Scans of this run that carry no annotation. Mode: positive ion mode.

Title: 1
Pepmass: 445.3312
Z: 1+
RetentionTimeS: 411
mz: [69.0705, 81.0704, 83.0859, 85.0652, 93.0703, 95.0860, 97.0652, 105.0703, 107.0858, 109.1015, 119.0857, 121.1013, 123.1169, 125.0962, 131.0859, 133.1013, 135.1169, 137.1324, 145.1013, 147.1169, 149.1327, 159.1169, 161.1324, 163.1479, 171.1169, 173.1329, 175.1482, 177.1639, 187.1481, 189.1632, 199.1484, 201.1638, 213.1640, 215.1795, 231.1741, 241.1954]
intensity: [280, 389, 199, 620, 214, 565, 173, 181, 574, 567, 360, 999, 432, 276, 163, 497, 482, 216, 327, 489, 446, 309, 373, 271, 204, 393, 402, 175, 400, 268, 170, 305, 242, 251, 244, 248]

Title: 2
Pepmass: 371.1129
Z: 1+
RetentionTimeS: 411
mz: [79.0547, 89.0602, 95.0861, 107.0495, 123.0444, 124.0522, 125.0599, 147.0451, 152.0469, 160.0524, 161.0598, 167.0703, 168.0740, 181.0499, 191.0711, 192.0782, 217.0497, 218.0528, 227.0709, 247.0750, 255.0662, 263.0700, 265.0859, 268.2636, 278.0576, 279.0647, 287.0918, 293.0806, 299.0911, 307.0601, 310.0837, 321.0773, 325.1070, 338.0788, 353.1025]
intensity: [147, 53, 36, 829, 46, 127, 33, 26, 53, 34, 135, 890, 35, 36, 27, 118, 999, 65, 35, 51, 33, 35, 106, 40, 34, 48, 36, 152, 186, 45, 45, 54, 83, 41, 46]

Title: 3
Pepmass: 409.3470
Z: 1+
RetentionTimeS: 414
mz: [69.0706, 81.0705, 83.0862, 85.0655, 93.0704, 95.0862, 97.1019, 105.0703, 107.0860, 109.1016, 119.0860, 121.1016, 123.1172, 131.0859, 133.1014, 135.1171, 137.1326, 145.1014, 147.1172, 149.1330, 159.1172, 161.1327, 163.1486, 173.1329, 175.1484, 177.1647, 187.1485, 189.1642, 191.1797, 199.1481, 201.1641, 203.1799, 205.1960, 213.1646, 215.1798, 217.1956]
intensity: [289, 583, 207, 307, 310, 999, 142, 315, 629, 770, 524, 644, 433, 174, 558, 553, 222, 367, 502, 391, 306, 545, 325, 359, 305, 193, 438, 446, 269, 133, 526, 505, 132, 123, 193, 284]

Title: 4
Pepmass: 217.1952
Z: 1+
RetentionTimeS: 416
mz: [55.0548, 67.0549, 69.0705, 79.0548, 81.0705, 83.0861, 91.0546, 93.0704, 95.0860, 97.1015, 105.0703, 107.0859, 109.1016, 110.1048, 117.0702, 119.0859, 121.1015, 122.1049, 123.1172, 133.1014, 134.1048, 135.1170, 136.1205, 137.1325, 147.1170, 148.1203, 149.1323, 159.1173, 160.1198, 161.1326, 162.1360, 175.1482, 189.1638, 199.1490, 217.1952]
intensity: [38, 79, 136, 46, 259, 89, 66, 162, 438, 36, 176, 323, 446, 27, 23, 184, 508, 29, 205, 265, 24, 454, 33, 29, 424, 39, 78, 37, 18, 604, 56, 199, 60, 16, 999]

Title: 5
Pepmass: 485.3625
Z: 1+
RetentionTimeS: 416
mz: [69.0707, 81.0705, 83.0862, 95.0860, 97.1018, 107.0861, 109.1016, 119.0858, 121.1015, 123.1170, 133.1015, 135.1170, 137.1327, 147.1171, 149.1323, 157.1012, 159.1173, 161.1322, 163.1480, 171.1171, 173.1329, 175.1482, 177.1641, 185.1324, 187.1482, 189.1638, 201.1629, 203.1794, 233.1537, 247.1695, 261.1847, 323.2738, 324.2796, 365.3205, 383.2946, 425.3413]
intensity: [384, 702, 362, 999, 312, 550, 928, 317, 661, 732, 366, 503, 402, 285, 319, 250, 237, 315, 215, 411, 347, 267, 267, 257, 375, 227, 267, 315, 684, 553, 233, 473, 257, 866, 480, 992]

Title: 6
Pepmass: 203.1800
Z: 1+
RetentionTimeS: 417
mz: [55.0550, 57.0707, 67.0549, 69.0706, 79.0548, 81.0705, 83.0860, 84.9603, 91.0547, 93.0705, 95.0861, 96.0894, 102.0918, 105.0704, 106.0735, 107.0860, 109.1016, 110.1046, 119.0859, 121.1015, 123.1172, 132.0894, 133.1014, 134.1048, 135.1169, 145.1010, 146.1048, 147.1170, 148.1200, 159.1170, 160.1200, 161.1328, 175.1485, 180.9843, 185.1328, 203.1798]
intensity: [59, 41, 57, 80, 35, 156, 46, 80, 54, 90, 374, 23, 21, 179, 24, 233, 256, 23, 210, 260, 44, 22, 322, 25, 59, 37, 39, 578, 48, 22, 41, 212, 95, 23, 26, 999]

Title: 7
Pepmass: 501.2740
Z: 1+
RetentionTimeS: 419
mz: [131.0004, 153.0214, 157.0166, 158.9958, 167.0373, 170.9956, 171.0321, 173.0113, 174.9907, 177.0063, 181.0528, 185.0115, 185.0475, 187.0271, 189.0063, 195.0687, 199.0274, 203.0221, 209.0843, 213.0428, 217.0377, 223.0993, 227.0586, 239.0581, 241.0743, 255.0901, 267.0886, 269.1050, 283.1212, 295.1225, 297.1367, 309.1381, 311.1521, 349.1697, 351.1838, 353.2001]
intensity: [104, 143, 128, 221, 281, 301, 147, 270, 411, 172, 516, 564, 109, 155, 999, 445, 511, 560, 251, 400, 207, 140, 215, 111, 141, 189, 118, 192, 157, 101, 157, 107, 138, 137, 191, 403]

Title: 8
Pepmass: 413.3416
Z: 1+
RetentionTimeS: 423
mz: [55.0549, 57.0706, 67.0548, 69.0705, 79.0547, 81.0704, 83.0861, 93.0702, 95.0860, 96.0893, 97.1016, 105.0704, 107.0858, 109.1015, 111.1170, 119.0857, 121.1012, 123.1171, 133.1014, 135.1169, 137.1325, 138.1362, 145.1011, 147.1168, 149.1324, 159.1170, 161.1328, 163.1483, 173.1329, 175.1479, 177.1638, 187.1482, 189.1634, 191.1797, 217.1949, 227.1799]
intensity: [60, 104, 95, 148, 41, 701, 110, 121, 999, 67, 61, 61, 187, 372, 41, 86, 189, 257, 94, 180, 990, 42, 46, 138, 149, 61, 112, 125, 42, 64, 46, 49, 69, 54, 79, 42]

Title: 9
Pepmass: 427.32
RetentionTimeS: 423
mz: [57.0706, 63.9843, 69.0705, 81.0705, 83.0860, 93.0703, 95.0860, 97.1017, 105.0702, 107.0859, 109.1015, 119.0859, 121.1015, 123.1171, 133.1013, 135.1170, 137.0963, 137.1327, 145.1017, 147.1168, 149.0963, 149.1327, 159.1169, 161.1326, 163.1482, 173.1327, 175.1485, 177.1638, 187.1478, 189.1642, 201.1639, 207.1381, 233.1539, 269.2263, 297.2214, 315.2318]
intensity: [161, 250, 188, 999, 212, 334, 645, 149, 126, 461, 406, 167, 819, 237, 398, 425, 117, 180, 130, 239, 126, 282, 316, 371, 316, 142, 364, 118, 134, 202, 228, 207, 124, 143, 129, 185]

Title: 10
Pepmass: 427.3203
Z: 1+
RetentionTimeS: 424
mz: [57.0705, 67.0548, 69.0704, 79.0547, 81.0704, 83.0859, 93.0703, 95.0860, 105.0702, 107.0859, 109.1016, 119.0858, 121.1015, 122.1048, 123.1171, 133.1014, 135.1169, 137.0960, 145.1013, 147.1170, 149.0963, 149.1326, 159.1168, 161.1325, 163.1483, 173.1325, 175.1482, 187.1481, 189.1273, 189.1632, 201.1637, 207.1374, 219.1744, 233.1537, 269.2263, 315.2321]
intensity: [102, 104, 127, 113, 999, 105, 335, 531, 156, 490, 355, 165, 731, 109, 195, 380, 348, 105, 148, 214, 107, 278, 277, 438, 331, 141, 348, 131, 130, 193, 214, 152, 100, 110, 165, 157]

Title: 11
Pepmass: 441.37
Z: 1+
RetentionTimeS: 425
mz: [67.0548, 69.0705, 81.0704, 83.0860, 93.0703, 95.0860, 96.0892, 97.1016, 105.0702, 107.0859, 109.1015, 119.0858, 121.1014, 123.1170, 133.1013, 135.1169, 137.1324, 145.1011, 147.1169, 149.1326, 159.1170, 161.1325, 163.1481, 173.1325, 175.1483, 177.1644, 187.1483, 189.1643, 190.1669, 191.1798, 199.1482, 201.1636, 203.1794, 204.1832, 227.1787, 357.1362]
intensity: [146, 279, 739, 227, 323, 999, 235, 153, 216, 623, 706, 374, 662, 595, 507, 537, 391, 212, 430, 380, 293, 361, 182, 236, 339, 216, 289, 309, 163, 196, 167, 262, 380, 219, 146, 268]

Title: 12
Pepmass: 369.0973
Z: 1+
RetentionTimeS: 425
mz: [67.0548, 69.0705, 81.0704, 83.0860, 86.0606, 95.0859, 107.0857, 109.1017, 121.1014, 135.1172, 147.1169, 195.0806, 219.0805, 220.0841, 237.0911, 247.0753, 248.0790, 250.0625, 261.0547, 263.0707, 264.0780, 265.0856, 275.0704, 291.0651, 292.0709, 293.0805, 294.0534, 307.0596, 308.0668, 309.0752, 319.0601, 322.0476, 323.0539, 337.0705, 338.0747, 351.0864]
intensity: [31, 47, 60, 37, 51, 70, 32, 39, 49, 45, 35, 40, 529, 46, 29, 999, 98, 37, 36, 62, 168, 252, 35, 399, 81, 69, 38, 77, 42, 140, 183, 60, 35, 836, 125, 88]

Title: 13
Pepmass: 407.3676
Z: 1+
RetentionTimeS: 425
mz: [69.0705, 81.0704, 83.0860, 93.0704, 95.0860, 105.0704, 107.0859, 109.1015, 119.0858, 121.1014, 123.1170, 133.1013, 135.1169, 137.1326, 145.1012, 147.1168, 149.1327, 159.1168, 161.1327, 163.1480, 173.1326, 175.1481, 177.1640, 187.1483, 189.1640, 191.1794, 201.1639, 203.1796, 215.1795, 217.1950, 229.1951, 243.2108, 255.2106, 257.2262, 269.2261, 407.3695]
intensity: [244, 572, 160, 226, 999, 182, 519, 709, 312, 566, 482, 319, 453, 392, 174, 397, 344, 225, 381, 283, 188, 288, 250, 212, 356, 204, 282, 448, 215, 224, 160, 124, 145, 124, 243, 340]

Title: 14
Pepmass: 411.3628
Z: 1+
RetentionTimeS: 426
mz: [55.0550, 67.0549, 69.0705, 81.0705, 83.0860, 93.0703, 95.0860, 97.1016, 105.0702, 107.0859, 109.1015, 119.0858, 121.1015, 123.1170, 133.1013, 135.1170, 137.1325, 145.1013, 147.1169, 149.1326, 159.1167, 161.1325, 163.1482, 173.1327, 175.1482, 177.1639, 187.1483, 189.1640, 191.1794, 201.1639, 203.1797, 215.1796, 217.1953, 229.1951, 393.3521, 411.3668]
intensity: [145, 132, 309, 648, 293, 244, 999, 171, 186, 559, 721, 327, 614, 448, 404, 621, 311, 133, 366, 458, 202, 384, 387, 219, 347, 250, 197, 306, 127, 183, 276, 165, 160, 243, 218, 145]

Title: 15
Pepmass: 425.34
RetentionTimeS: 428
mz: [69.0705, 81.0704, 83.0861, 85.0653, 93.0703, 95.0859, 97.1014, 105.0701, 107.0858, 109.1015, 119.0857, 121.1014, 123.1170, 133.1012, 135.1168, 137.1324, 145.1011, 147.1168, 149.1324, 159.1168, 161.1326, 163.1482, 173.1324, 175.1480, 177.1638, 187.1482, 189.1636, 191.1433, 191.1794, 201.1636, 203.1796, 205.1588, 215.1791, 217.1948, 229.1952, 407.3257]
intensity: [260, 540, 176, 171, 189, 999, 118, 208, 492, 663, 307, 554, 452, 436, 553, 362, 263, 391, 414, 283, 397, 284, 247, 322, 243, 276, 259, 144, 164, 264, 224, 106, 199, 105, 174, 140]

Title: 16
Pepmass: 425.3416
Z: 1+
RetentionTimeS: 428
mz: [64.0718, 69.0705, 81.0704, 83.0860, 85.0653, 93.0704, 95.0860, 105.0701, 107.0858, 109.1014, 119.0857, 121.1013, 123.1170, 133.1012, 135.1169, 137.1325, 145.1012, 147.1169, 149.1324, 159.1168, 161.1324, 163.1482, 173.1326, 175.1481, 177.1276, 177.1638, 187.1481, 189.1637, 191.1430, 191.1795, 193.1584, 201.1634, 203.1790, 205.1587, 215.1797, 229.1950]
intensity: [296, 251, 526, 159, 309, 253, 999, 212, 557, 669, 395, 722, 460, 637, 596, 244, 334, 462, 507, 324, 535, 287, 378, 444, 164, 262, 487, 343, 265, 141, 141, 331, 173, 213, 314, 158]

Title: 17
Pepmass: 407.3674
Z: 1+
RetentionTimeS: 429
mz: [64.0419, 69.0705, 81.0705, 83.0860, 85.0654, 93.0704, 95.0860, 105.0703, 107.0859, 109.1016, 119.0857, 121.1015, 123.1171, 133.1013, 135.1170, 137.1325, 145.1012, 147.1169, 149.1326, 159.1168, 161.1326, 163.1482, 173.1327, 175.1482, 177.1636, 185.1328, 187.1481, 189.1640, 191.1793, 201.1640, 203.1794, 213.1635, 215.1794, 217.1951, 229.1952, 269.2260]
intensity: [190, 243, 568, 160, 250, 268, 999, 259, 658, 759, 493, 767, 426, 550, 603, 304, 367, 554, 443, 447, 511, 342, 380, 401, 204, 148, 717, 380, 174, 551, 366, 158, 405, 212, 212, 164]

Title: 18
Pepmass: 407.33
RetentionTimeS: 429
mz: [69.0705, 81.0704, 83.0861, 85.0653, 93.0704, 95.0860, 105.0703, 107.0859, 109.1015, 119.0858, 121.1014, 123.1171, 131.0856, 133.1013, 135.1170, 137.1326, 145.1012, 147.1169, 149.1325, 159.1169, 161.1325, 163.1483, 171.1168, 173.1326, 175.1482, 177.1641, 187.1482, 189.1639, 191.1796, 199.1484, 201.1640, 203.1796, 213.1638, 215.1794, 217.1952, 229.1951]
intensity: [244, 519, 156, 297, 248, 999, 240, 576, 709, 453, 721, 492, 164, 508, 558, 282, 397, 504, 425, 476, 558, 297, 146, 460, 422, 166, 759, 382, 146, 150, 530, 369, 193, 425, 181, 190]

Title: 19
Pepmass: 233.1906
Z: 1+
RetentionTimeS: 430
mz: [69.0709, 71.0499, 79.0552, 81.0705, 83.0865, 85.0657, 93.0705, 95.0861, 105.0343, 105.0703, 107.0860, 109.1016, 119.0859, 121.1016, 131.0861, 133.1016, 135.1172, 137.0969, 145.1015, 147.1173, 149.1328, 159.1172, 160.1206, 161.1329, 163.1484, 173.1329, 175.1485, 176.1517, 187.1487, 189.1647, 210.9901, 215.1798, 216.1832, 233.1903]
intensity: [33, 97, 21, 90, 20, 32, 107, 166, 23, 89, 181, 101, 319, 158, 53, 114, 64, 24, 160, 72, 138, 414, 36, 31, 47, 158, 293, 25, 43, 60, 23, 999, 142, 341]

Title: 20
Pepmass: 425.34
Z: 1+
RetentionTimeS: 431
mz: [69.0704, 81.0704, 83.0860, 85.0652, 93.0703, 95.0859, 105.0702, 107.0858, 109.1014, 110.1048, 119.0856, 121.1013, 123.1169, 133.1012, 134.1044, 135.1168, 136.1198, 137.1322, 145.1010, 147.1166, 149.1324, 159.1165, 161.1325, 162.1358, 163.1481, 173.1320, 175.1482, 177.1638, 187.1478, 189.1641, 191.1796, 201.1638, 203.1793, 204.1830, 215.1790, 217.1950]
intensity: [274, 655, 201, 221, 368, 999, 301, 649, 834, 168, 395, 702, 519, 584, 175, 655, 243, 306, 260, 556, 577, 391, 461, 188, 235, 330, 430, 180, 353, 349, 200, 405, 342, 207, 369, 196]

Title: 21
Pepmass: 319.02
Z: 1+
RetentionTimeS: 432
mz: [118.0416, 135.0438, 154.9999, 182.9948, 192.9790, 208.9745, 210.9898, 211.9932, 224.9689, 229.0002, 234.0056]
intensity: [37, 26, 27, 60, 114, 20, 999, 54, 47, 79, 128]

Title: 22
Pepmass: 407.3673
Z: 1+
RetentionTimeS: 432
mz: [57.0706, 67.0548, 69.0706, 81.0705, 83.0861, 93.0704, 95.0860, 105.0703, 107.0859, 109.1016, 119.0858, 121.1015, 123.1171, 133.1014, 135.1170, 137.1327, 145.1014, 147.1170, 149.1325, 159.1169, 161.1325, 163.1480, 173.1324, 175.1482, 177.1642, 185.1319, 187.1483, 189.1640, 191.1797, 201.1640, 203.1797, 215.1796, 217.1951, 229.1959, 269.2258, 407.3731]
intensity: [102, 126, 261, 557, 162, 266, 999, 232, 609, 824, 347, 683, 454, 433, 514, 299, 218, 475, 407, 288, 412, 260, 257, 295, 194, 109, 277, 330, 184, 324, 331, 278, 262, 147, 145, 218]

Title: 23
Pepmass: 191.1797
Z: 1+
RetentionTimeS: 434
mz: [55.0550, 57.0706, 67.0550, 69.0706, 79.0548, 81.0705, 83.0862, 93.0704, 95.0861, 96.0894, 97.1018, 107.0860, 109.1016, 110.1047, 121.1015, 122.1048, 123.1172, 131.0856, 133.1013, 135.1171, 136.1204, 145.1015, 149.1327, 173.1325, 191.1797]
intensity: [111, 67, 69, 405, 63, 239, 227, 350, 792, 48, 159, 541, 511, 36, 999, 53, 86, 20, 39, 846, 50, 33, 261, 21, 844]

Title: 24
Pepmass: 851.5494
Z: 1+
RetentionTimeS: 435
mz: [67.0551, 93.0704, 95.0864, 107.0862, 109.1018, 119.0863, 121.1021, 123.1177, 133.1020, 135.1174, 147.1184, 149.1331, 189.0072, 277.2175, 354.3371, 374.6743, 409.2572, 409.3091, 410.2616, 465.2840, 466.2876, 672.0829, 706.6440, 758.6646, 851.5508]
intensity: [27, 26, 31, 33, 24, 20, 28, 22, 15, 24, 19, 28, 15, 19, 18, 19, 697, 31, 37, 357, 63, 19, 15, 16, 999]

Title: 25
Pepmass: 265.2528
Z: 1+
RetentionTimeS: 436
mz: [55.0550, 57.0343, 57.0707, 67.0549, 69.0706, 71.0498, 71.0862, 79.0549, 81.0705, 83.0499, 83.0861, 85.0655, 85.1018, 93.0704, 95.0860, 97.0653, 97.1017, 99.0809, 107.0860, 109.1016, 111.0809, 111.1172, 121.1015, 123.1171, 125.0963, 135.1170, 137.1328, 139.1117, 149.1327, 151.1483, 163.1485, 165.1641, 177.1633, 191.1797, 247.2419, 265.2525]
intensity: [425, 70, 344, 340, 999, 62, 224, 83, 636, 41, 954, 62, 107, 216, 789, 159, 798, 72, 212, 406, 178, 283, 402, 149, 81, 391, 69, 56, 243, 54, 117, 39, 54, 40, 146, 226]

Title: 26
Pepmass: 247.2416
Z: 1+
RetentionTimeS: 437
mz: [55.0550, 57.0707, 67.0549, 69.0706, 71.0862, 79.0549, 81.0705, 83.0861, 85.1019, 93.0704, 94.0738, 95.0860, 96.0894, 97.1017, 107.0860, 108.0893, 109.1016, 111.1172, 119.0859, 121.1015, 122.1049, 123.1172, 133.1014, 135.1171, 136.1203, 137.1327, 149.1327, 150.1355, 151.1483, 163.1483, 165.1639, 177.1640, 191.1797, 205.1952, 229.1952, 247.2422]
intensity: [90, 118, 291, 206, 78, 240, 576, 207, 37, 557, 29, 629, 32, 105, 558, 35, 332, 32, 25, 886, 47, 123, 26, 999, 57, 49, 610, 42, 59, 270, 75, 162, 111, 51, 118, 403]

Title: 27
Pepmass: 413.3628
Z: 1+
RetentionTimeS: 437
mz: [55.0549, 57.0342, 57.0706, 58.0738, 60.0451, 64.0428, 67.0548, 69.0704, 71.0495, 71.0861, 79.0547, 81.0704, 83.0496, 83.0860, 84.0892, 85.0651, 85.1016, 93.0702, 95.0858, 97.0652, 97.1015, 98.1047, 107.0857, 109.1014, 111.0806, 111.1171, 115.0754, 121.1012, 123.1169, 125.0961, 125.1321, 135.1168, 139.1118, 149.1324, 153.1270, 163.1480]
intensity: [505, 345, 921, 32, 40, 92, 274, 999, 38, 636, 77, 475, 44, 868, 31, 45, 329, 172, 435, 152, 667, 32, 183, 244, 100, 168, 37, 220, 85, 114, 35, 229, 78, 121, 53, 73]

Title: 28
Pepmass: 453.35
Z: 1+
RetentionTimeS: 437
mz: [69.0702, 81.0704, 93.0702, 95.0859, 97.1013, 101.1026, 109.1016, 121.1012, 147.1167, 149.1329, 243.7338, 453.3559]
intensity: [93, 106, 58, 131, 87, 57, 113, 82, 66, 58, 69, 999]

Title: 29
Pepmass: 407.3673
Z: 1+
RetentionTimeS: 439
mz: [64.0352, 69.0706, 81.0705, 83.0863, 93.0705, 95.0861, 97.1017, 105.0704, 107.0860, 109.1016, 119.0858, 121.1015, 123.1172, 133.1014, 135.1171, 137.1328, 145.1013, 147.1170, 149.1327, 159.1174, 161.1326, 163.1486, 173.1328, 175.1483, 177.1639, 187.1484, 189.1640, 191.1797, 201.1640, 203.1797, 215.1795, 217.1955, 227.1803, 229.1952, 269.2270, 407.3678]
intensity: [187, 286, 730, 151, 278, 999, 125, 194, 535, 758, 265, 665, 476, 390, 550, 383, 160, 453, 335, 188, 453, 228, 178, 279, 144, 241, 392, 199, 253, 330, 227, 283, 133, 126, 135, 322]

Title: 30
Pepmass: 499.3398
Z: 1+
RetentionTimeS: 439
mz: [88.0762, 200.0813, 225.0887, 243.0988, 255.2321, 257.1142, 270.2786, 271.1304, 272.1356, 285.1462, 355.2246, 384.2621, 412.2937, 441.2928, 467.3131, 468.3166]
intensity: [47, 61, 34, 92, 112, 112, 98, 193, 32, 92, 103, 36, 76, 39, 999, 202]

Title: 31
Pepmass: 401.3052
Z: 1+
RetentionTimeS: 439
mz: [55.0550, 57.0706, 67.0549, 69.0705, 81.0704, 83.0860, 93.0704, 95.0859, 97.0651, 97.1015, 107.0859, 109.0650, 109.1015, 121.1013, 123.1170, 135.0804, 135.1168, 137.0964, 137.1322, 147.1170, 149.0961, 163.1116, 165.0910, 166.0944, 173.1324, 175.1118, 177.0910, 187.1120, 189.0906, 189.1274, 191.1066, 201.1280, 205.1223, 219.1385, 283.2632, 311.2930]
intensity: [51, 28, 88, 84, 244, 53, 38, 300, 28, 26, 45, 37, 129, 40, 58, 23, 28, 29, 26, 21, 144, 154, 999, 57, 24, 56, 126, 31, 32, 25, 126, 27, 94, 24, 60, 22]

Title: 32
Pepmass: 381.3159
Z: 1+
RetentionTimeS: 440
mz: [67.0548, 69.0707, 81.0705, 83.0498, 83.0862, 93.0704, 95.0861, 105.0702, 107.0860, 109.1016, 119.0859, 121.1015, 123.1170, 133.1014, 135.1170, 137.1328, 145.1013, 147.1169, 149.1326, 151.1483, 159.1170, 161.1326, 163.1481, 173.1325, 175.1484, 177.1641, 187.1479, 189.1638, 191.1434, 191.1797, 201.1638, 203.1797, 213.1638, 215.1798, 219.1755, 381.3152]
intensity: [179, 179, 643, 192, 137, 378, 999, 284, 724, 521, 382, 582, 363, 466, 579, 233, 232, 502, 698, 205, 243, 727, 557, 180, 607, 267, 232, 607, 92, 119, 231, 360, 119, 155, 140, 224]

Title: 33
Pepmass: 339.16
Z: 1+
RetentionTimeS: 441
mz: [132.9957, 142.9799, 144.9957, 155.0163, 156.9951, 159.0112, 167.0164, 169.0321, 170.9955, 171.0113, 172.9906, 173.0267, 174.9901, 176.9854, 181.0318, 183.0470, 184.9909, 185.0269, 187.0060, 189.0056, 190.0088, 191.0010, 192.0032, 195.0478, 199.0059, 201.0218, 203.0013, 205.0165, 211.0055, 213.0221, 217.0157, 225.0214, 227.0372, 228.0447, 231.0323, 241.0523]
intensity: [154, 67, 132, 161, 110, 258, 186, 166, 72, 204, 340, 175, 129, 609, 126, 143, 122, 172, 409, 202, 84, 999, 66, 71, 64, 209, 147, 241, 92, 114, 77, 65, 174, 63, 62, 111]

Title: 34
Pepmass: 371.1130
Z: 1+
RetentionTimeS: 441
mz: [89.0601, 107.0496, 123.0446, 131.0493, 161.0597, 167.0704, 189.0549, 191.0702, 192.0780, 199.0390, 217.0495, 219.0810, 233.0597, 235.0754, 247.0752, 250.0624, 251.0707, 261.0554, 263.0702, 265.0858, 275.0706, 278.0585, 279.0656, 289.0493, 293.0810, 306.0522, 307.0603, 308.0666, 309.0740, 310.0835, 311.0910, 321.0759, 338.0789, 339.0861, 340.0914, 353.1021]
intensity: [126, 330, 77, 272, 68, 450, 63, 168, 229, 75, 345, 116, 112, 57, 208, 55, 132, 104, 63, 209, 123, 99, 177, 124, 398, 114, 999, 241, 54, 61, 99, 349, 63, 280, 66, 59]

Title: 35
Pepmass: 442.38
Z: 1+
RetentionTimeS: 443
mz: [69.0710, 81.0710, 83.0867, 93.0710, 95.0867, 96.0900, 105.0710, 107.0866, 109.1023, 119.0866, 121.1023, 123.1179, 127.1128, 131.0866, 133.1023, 135.1179, 137.1335, 145.1023, 147.1180, 149.1337, 159.1182, 161.1337, 163.1494, 173.1337, 175.1494, 177.1651, 178.1684, 185.1339, 187.1496, 189.1653, 191.1810, 199.1496, 201.1653, 203.1810, 215.1814, 227.1813]
intensity: [209, 497, 164, 286, 999, 103, 205, 507, 762, 261, 757, 245, 133, 108, 390, 521, 349, 211, 312, 359, 193, 229, 144, 187, 289, 635, 123, 105, 165, 312, 161, 100, 267, 238, 179, 106]

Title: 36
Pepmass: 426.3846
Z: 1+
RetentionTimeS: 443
mz: [57.0710, 69.0710, 81.0710, 83.0867, 93.0710, 95.0866, 96.0900, 97.1023, 105.0710, 107.0867, 109.1023, 110.1057, 119.0866, 121.1023, 122.1056, 123.1179, 133.1023, 135.1179, 136.1213, 137.1336, 145.1023, 147.1180, 148.1212, 149.1337, 159.1181, 161.1338, 163.1498, 175.1497, 177.1660, 189.1658, 190.1686, 191.1811, 203.1816, 204.1842, 217.1970, 229.1965]
intensity: [123, 259, 568, 143, 251, 999, 159, 122, 191, 418, 671, 132, 252, 486, 143, 392, 296, 402, 119, 384, 128, 299, 114, 311, 130, 272, 190, 202, 129, 182, 126, 267, 172, 121, 192, 114]

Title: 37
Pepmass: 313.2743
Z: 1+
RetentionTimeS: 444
mz: [55.0549, 57.0342, 57.0705, 64.0773, 67.0548, 69.0704, 71.0861, 79.0547, 81.0703, 83.0860, 85.1016, 89.0601, 93.0701, 95.0859, 97.1014, 99.0807, 103.0756, 107.0857, 109.1014, 121.1014, 123.1168, 131.0856, 133.1010, 135.1171, 145.1009, 147.1165, 149.1328, 159.1175, 161.1322, 173.1321, 175.1478, 185.1323, 187.1474, 199.1479, 295.2414, 313.2728]
intensity: [86, 313, 999, 91, 160, 180, 744, 36, 266, 207, 473, 69, 59, 476, 95, 37, 56, 105, 224, 53, 78, 35, 34, 53, 36, 50, 44, 49, 37, 47, 40, 37, 39, 57, 83, 81]

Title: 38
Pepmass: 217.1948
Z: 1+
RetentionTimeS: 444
mz: [55.0548, 67.0548, 69.0704, 79.0545, 81.0703, 83.0859, 91.0544, 93.0702, 95.0859, 96.0892, 97.1014, 105.0701, 107.0858, 108.0889, 109.1014, 119.0857, 121.1013, 122.1044, 123.1169, 133.1011, 134.1045, 135.1167, 136.1200, 137.1323, 147.1167, 148.1197, 149.1323, 159.1166, 160.1200, 161.0595, 161.1324, 162.1358, 175.1480, 189.1635, 199.1477, 217.1949]
intensity: [57, 85, 114, 47, 313, 83, 60, 174, 501, 29, 38, 153, 381, 26, 519, 184, 523, 31, 239, 230, 33, 423, 25, 30, 443, 35, 74, 54, 29, 28, 566, 48, 155, 71, 28, 999]

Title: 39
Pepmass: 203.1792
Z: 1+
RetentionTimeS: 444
mz: [55.0549, 57.0705, 67.0548, 69.0705, 79.0547, 81.0704, 83.0861, 91.0546, 93.0703, 95.0859, 96.0893, 97.1016, 105.0702, 107.0858, 109.1014, 119.0857, 121.1014, 122.1046, 123.1170, 131.0856, 133.1013, 134.1048, 135.1167, 145.1008, 146.1046, 147.1169, 148.1198, 159.1171, 160.1205, 161.1324, 175.1483, 203.1795]
intensity: [33, 22, 46, 69, 23, 139, 50, 54, 95, 441, 25, 21, 183, 270, 291, 232, 318, 22, 49, 18, 370, 27, 63, 25, 32, 539, 44, 18, 35, 240, 108, 999]

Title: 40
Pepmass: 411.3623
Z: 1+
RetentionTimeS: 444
mz: [55.0549, 57.0707, 67.0549, 69.0705, 81.0704, 83.0860, 93.0703, 95.0860, 97.1016, 99.0808, 105.0701, 107.0859, 109.1015, 119.0858, 121.1014, 123.1169, 133.1012, 135.1169, 137.1325, 145.1010, 147.1168, 149.1325, 159.1169, 161.1327, 163.1481, 173.1326, 175.1483, 177.1639, 187.1484, 189.1639, 191.1794, 201.1636, 203.1794, 204.1832, 215.1799, 411.3631]
intensity: [108, 76, 99, 233, 505, 200, 273, 896, 126, 125, 191, 618, 706, 242, 762, 275, 326, 479, 101, 82, 349, 426, 123, 271, 276, 129, 310, 999, 176, 394, 159, 125, 416, 65, 87, 95]

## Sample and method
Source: Euphorbiaceae
Acquired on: Q-Exactive Plus
Preparation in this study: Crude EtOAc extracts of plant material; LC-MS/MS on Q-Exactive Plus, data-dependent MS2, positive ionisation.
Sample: material: plant crude extract; setting: New Caledonia; extract: ethyl acetate; method: Q-Exactive Plus, ddMS2, positive mode
Project: New Caledonian Euphorbiaceae part2
MassIVE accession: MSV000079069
